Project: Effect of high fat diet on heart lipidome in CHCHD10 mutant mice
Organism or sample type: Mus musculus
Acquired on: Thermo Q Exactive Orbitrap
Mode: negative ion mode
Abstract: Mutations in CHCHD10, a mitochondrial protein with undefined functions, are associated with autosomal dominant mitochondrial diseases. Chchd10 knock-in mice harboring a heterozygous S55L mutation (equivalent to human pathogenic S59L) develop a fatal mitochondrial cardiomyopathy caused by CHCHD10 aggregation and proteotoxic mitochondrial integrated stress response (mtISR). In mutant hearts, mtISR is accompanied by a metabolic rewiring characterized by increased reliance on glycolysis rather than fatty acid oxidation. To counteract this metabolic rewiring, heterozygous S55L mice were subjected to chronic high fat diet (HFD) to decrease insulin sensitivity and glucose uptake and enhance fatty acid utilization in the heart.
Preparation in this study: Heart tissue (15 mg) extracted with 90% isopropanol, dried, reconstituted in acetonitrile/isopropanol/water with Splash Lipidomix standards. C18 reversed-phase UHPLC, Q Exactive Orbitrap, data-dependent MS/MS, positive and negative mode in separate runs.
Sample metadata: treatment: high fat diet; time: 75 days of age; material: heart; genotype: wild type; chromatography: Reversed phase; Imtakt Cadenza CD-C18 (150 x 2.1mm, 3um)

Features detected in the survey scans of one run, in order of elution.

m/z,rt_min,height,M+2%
934.5232,15.97,4.6e5,-
843.5340,15.97,3.7e5,-
1205.7518,15.97,3.1e5,36
810.5288,15.97,1.6e5,-
1056.5445,15.97,1.2e5,-
980.5166,15.99,4.2e5,-
852.2174,15.99,1.4e5,-
473.2814,15.99,1.2e5,-
212.3920,15.99,4.9e4,-
293.1758,16.01,3.7e5,-
1165.9883,16.01,2.4e5,-
212.5195,16.01,1.9e5,-
847.5347,16.01,1.8e5,-
212.6474,16.01,1.6e5,-
213.1441,16.01,5.7e4,-
212.8932,16.05,3.0e5,-
851.2116,16.05,2.8e5,-
760.4922,16.05,2.7e5,-
903.5343,16.05,2.1e5,-
834.5659,16.05,2.0e5,-
964.5414,16.05,2.0e5,-
212.7680,16.05,1.0e5,-
850.4276,16.07,2.5e5,-
790.5020,16.09,2.0e5,-
747.5016,16.09,6.6e4,-
1055.5398,16.11,1.7e5,-
207.1387,16.11,3.5e4,-
812.5242,16.13,3.1e5,-
1366.9767,16.13,2.0e5,-
999.4962,16.13,9.6e4,-
814.5610,16.14,3.1e5,-
473.2820,16.14,1.0e5,-
965.5419,16.14,9.1e4,-
774.5372,16.16,3.0e5,-
799.5500,16.16,1.9e5,-
694.9940,16.16,1.9e5,-
761.4954,16.16,1.2e5,-
808.5338,16.18,2.8e5,-
866.5469,16.18,2.6e5,-
859.5340,16.18,2.5e5,-
1544.0703,16.18,1.9e5,-
960.5364,16.18,1.4e5,-
813.5279,16.18,1.2e5,-
215.8578,16.18,3.7e4,-
935.5341,16.20,4.0e5,-
806.4963,16.20,2.7e5,-
309.1706,16.20,7.4e4,-
987.5391,16.22,2.6e5,-
908.5200,16.22,1.6e5,-
1006.5319,16.22,9.6e4,-
962.5562,16.22,8.4e4,-
870.5592,16.22,6.6e4,-
1570.0812,16.22,6.6e4,-
830.4975,16.22,6.5e4,-
1576.0737,16.24,2.2e5,48
1012.5510,16.24,1.6e5,-
928.5454,16.24,9.0e4,-
1002.5087,16.24,8.5e4,-
1039.5048,16.24,7.0e4,-
294.1789,16.24,6.5e4,-
694.4818,16.26,1.9e5,-
807.4982,16.26,1.4e5,-
994.5248,16.26,1.2e5,-
823.4845,16.26,7.8e4,-
833.5103,16.26,7.7e4,-
776.5229,16.26,6.7e4,-
235.9257,16.26,6.1e4,-
825.5253,16.26,5.4e4,-
900.4713,16.26,5.1e4,-
789.5270,16.28,2.6e5,-
1205.7524,16.28,2.6e5,25
855.4914,16.28,1.7e5,-
646.4538,16.28,1.7e5,-
961.5505,16.28,1.6e5,-
844.5502,16.28,1.5e5,-
695.4643,16.28,1.5e5,-
1003.5222,16.28,1.0e5,-
1048.5053,16.28,8.4e4,-
1045.5238,16.28,8.3e4,-
828.4722,16.28,5.2e4,-
712.4927,16.30,1.6e5,-
839.5437,16.30,1.5e5,-
906.4879,16.30,1.4e5,-
953.5345,16.30,7.4e4,-
547.5074,16.30,6.9e4,-
801.5491,16.30,6.8e4,-
895.5744,16.30,6.6e4,-
1038.4950,16.30,6.0e4,-
341.0038,16.30,4.3e4,-
822.5665,16.32,9.6e4,-
1179.7366,16.32,6.6e4,-
297.2433,16.32,6.1e4,-
650.9494,16.32,6.0e4,-
886.5068,16.32,5.4e4,-
564.4976,16.32,5.0e4,-
250.1444,16.32,4.4e4,-
818.5169,16.34,2.7e5,-
836.5813,16.34,1.4e5,-
845.5531,16.34,9.8e4,-
236.1051,16.34,9.1e4,-
